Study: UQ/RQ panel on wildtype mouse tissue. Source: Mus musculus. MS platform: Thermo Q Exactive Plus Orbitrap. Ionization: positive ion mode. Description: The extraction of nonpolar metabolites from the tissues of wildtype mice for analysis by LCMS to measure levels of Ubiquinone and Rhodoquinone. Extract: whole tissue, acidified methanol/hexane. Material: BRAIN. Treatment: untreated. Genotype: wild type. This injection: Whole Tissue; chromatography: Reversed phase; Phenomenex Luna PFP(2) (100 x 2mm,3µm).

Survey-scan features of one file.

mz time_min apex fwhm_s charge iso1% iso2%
734.840 0.02 2.4e4 1 - - -
793.036 0.03 2.1e4 1 - - -
773.587 0.03 2.7e4 2 - - -
761.812 0.03 2.0e4 1 - - -
877.523 0.04 4.1e4 2 - - -
883.523 0.04 3.2e4 2 - - -
820.599 0.04 4.6e4 1 - - -
889.577 0.04 4.8e4 1 - - -
839.544 0.05 3.9e4 1 - - -
817.550 0.05 3.6e4 5 - - -
820.582 0.05 5.0e4 1 - - -
875.501 0.05 2.1e4 2 - - -
908.521 0.06 4.4e4 12 - - -
890.446 0.06 3.8e4 2 - - -
800.544 0.06 2.8e4 2 1 61 -
878.570 0.06 4.7e4 1 - - -
772.580 0.06 6.2e4 2 - - -
910.552 0.06 5.0e4 23 - - -
883.516 0.06 2.9e4 4 - - -
929.774 0.06 2.3e4 3 - - -
842.573 0.06 2.2e4 3 - - -
849.475 0.07 2.5e4 5 - - -
828.549 0.07 4.4e4 2 - - -
760.809 0.07 4.6e4 2 - - -
803.562 0.07 3.1e4 1 - - -
769.844 0.07 2.3e4 2 - - -
866.467 0.07 2.3e4 4 - - -
803.546 0.07 4.0e4 2 - - -
792.064 0.07 2.9e4 7 - - -
822.470 0.07 2.6e4 2 - - -
755.555 0.08 3.7e4 1 - - -
823.481 0.08 2.3e4 2 - - -
793.247 0.08 4.5e4 1 - - -
705.564 0.08 2.1e4 1 - - -
665.463 0.08 2.3e4 5 - - -
848.461 0.09 3.2e4 1 - - -
669.417 0.09 2.0e4 3 - - -
708.505 0.09 2.8e4 6 - - -
773.577 0.09 2.5e4 3 - - -
863.508 0.09 2.2e4 2 - - -
641.364 0.09 2.1e4 1 - - -
684.201 0.09 2.3e4 5 - - -
874.491 0.09 3.3e4 23 1 60 -
610.180 0.09 2.1e4 3 - - -
845.527 0.09 2.0e4 1 - - -
914.458 0.10 2.4e4 6 - - -
731.713 0.10 2.1e4 3 - - -
861.517 0.10 3.9e4 4 - - -
850.489 0.10 3.0e4 8 - - -
760.809 0.10 4.8e4 3 1 48 -
862.509 0.11 3.5e4 3 - - -
848.479 0.11 3.4e4 2 - - -
761.876 0.11 3.1e4 1 - - -
819.592 0.11 4.7e4 1 - - -
641.368 0.11 2.3e4 1 - - -
876.523 0.11 6.9e4 2 - - -
813.545 0.11 6.6e4 24 - - -
796.036 0.11 3.2e4 5 - - -
803.552 0.12 3.7e4 1 - - -
842.571 0.12 2.1e4 3 - - -
826.566 0.12 2.1e4 1 - - -
823.482 0.12 2.6e4 1 - - -
879.569 0.12 2.1e4 7 - - -
755.562 0.12 4.2e4 3 - - -
731.713 0.13 2.0e4 1 - - -
898.487 0.13 2.4e4 3 - - -
817.547 0.13 3.4e4 11 - - -
875.497 0.13 2.0e4 2 - - -
862.522 0.13 4.2e4 4 - - -
847.478 0.13 3.9e4 4 - - -
890.451 0.13 3.6e4 1 - - -
844.529 0.13 2.5e4 1 - - -
761.815 0.14 2.0e4 3 - - -
829.537 0.14 2.4e4 1 - - -
903.576 0.14 2.1e4 2 - - -
704.555 0.15 4.3e4 2 1 43 -
848.482 0.15 2.9e4 5 - - -
708.507 0.15 2.6e4 3 - - -
793.035 0.15 2.2e4 1 - - -
760.808 0.15 4.8e4 1 - - -
704.561 0.15 4.3e4 4 - - -
866.473 0.15 2.0e4 3 - - -
878.552 0.16 3.0e4 2 - - -
817.542 0.16 2.1e4 1 - - -
849.486 0.16 2.0e4 1 - - -
772.580 0.16 7.0e4 3 - - -
877.525 0.16 3.8e4 6 - - -
828.537 0.16 3.0e4 1 - - -
665.461 0.16 2.8e4 2 - - -
856.534 0.16 4.7e4 3 1 65 -
669.418 0.16 2.9e4 3 - - -
685.394 0.16 2.7e4 2 - - -
641.365 0.16 2.4e4 3 - - -
713.445 0.16 2.0e4 1 - - -
761.876 0.17 3.2e4 4 - - -
731.714 0.17 2.1e4 1 - - -
792.061 0.17 2.5e4 6 - - -
890.463 0.17 3.2e4 4 - - -
820.598 0.18 4.3e4 2 - - -
847.484 0.18 3.6e4 12 - - -
